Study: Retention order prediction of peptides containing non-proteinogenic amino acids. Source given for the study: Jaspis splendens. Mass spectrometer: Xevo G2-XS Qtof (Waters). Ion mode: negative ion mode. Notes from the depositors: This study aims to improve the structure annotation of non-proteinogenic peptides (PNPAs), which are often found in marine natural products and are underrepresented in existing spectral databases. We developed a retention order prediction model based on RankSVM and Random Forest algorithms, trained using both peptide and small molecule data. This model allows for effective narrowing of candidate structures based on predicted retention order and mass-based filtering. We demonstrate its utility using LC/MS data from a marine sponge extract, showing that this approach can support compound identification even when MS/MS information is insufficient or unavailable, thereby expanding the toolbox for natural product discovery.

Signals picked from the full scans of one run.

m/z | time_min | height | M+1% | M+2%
212.979 | 4.36 | 9.7e2 | - | -
212.977 | 4.37 | 1.3e3 | - | -
212.981 | 4.38 | 1.5e3 | 5 | -
432.105 | 4.38 | 1.3e3 | - | -
299.049 | 4.38 | 7.4e2 | - | -
168.990 | 4.38 | 1.0e4 | - | -
223.061 | 4.39 | 1.0e3 | - | -
299.054 | 4.39 | 7.0e2 | - | -
432.100 | 4.39 | 1.1e3 | - | -
212.979 | 4.40 | 8.7e2 | - | -
212.982 | 4.42 | 6.9e2 | - | -
179.035 | 4.45 | 7.3e2 | - | -
432.097 | 4.46 | 9.1e2 | - | -
299.048 | 4.46 | 7.2e2 | - | -
179.034 | 4.46 | 1.3e3 | 14 | -
432.104 | 4.48 | 8.7e2 | - | -
431.100 | 4.62 | 8.1e3 | - | -
432.101 | 4.63 | 1.6e3 | - | -
179.035 | 4.67 | 2.8e3 | - | -
135.043 | 4.67 | 9.9e2 | - | -
313.070 | 4.67 | 9.2e2 | 20 | -
343.084 | 4.68 | 8.7e2 | 28 | -
311.056 | 4.68 | 2.5e3 | - | -
371.044 | 4.68 | 8.6e2 | 23 | -
343.080 | 4.68 | 8.4e2 | - | -
327.050 | 4.71 | 9.3e2 | - | -
329.067 | 4.76 | 3.3e3 | - | -
179.041 | 4.78 | 7.2e2 | - | -
490.014 | 4.79 | 1.5e3 | 34 | 28
329.061 | 4.79 | 8.4e2 | - | -
479.980 | 4.79 | 7.1e2 | - | -
500.041 | 4.79 | 1.4e3 | 24 | -
179.057 | 4.80 | 1.0e3 | - | -
762.161 | 4.80 | 8.3e2 | - | -
632.101 | 4.80 | 9.3e3 | - | -
764.159 | 4.81 | 1.0e4 | 48 | -
624.071 | 4.81 | 1.9e3 | 35 | -
500.047 | 4.81 | 1.8e3 | - | -
572.074 | 4.81 | 1.1e3 | - | -
177.056 | 4.81 | 1.1e5 | 11 | 1
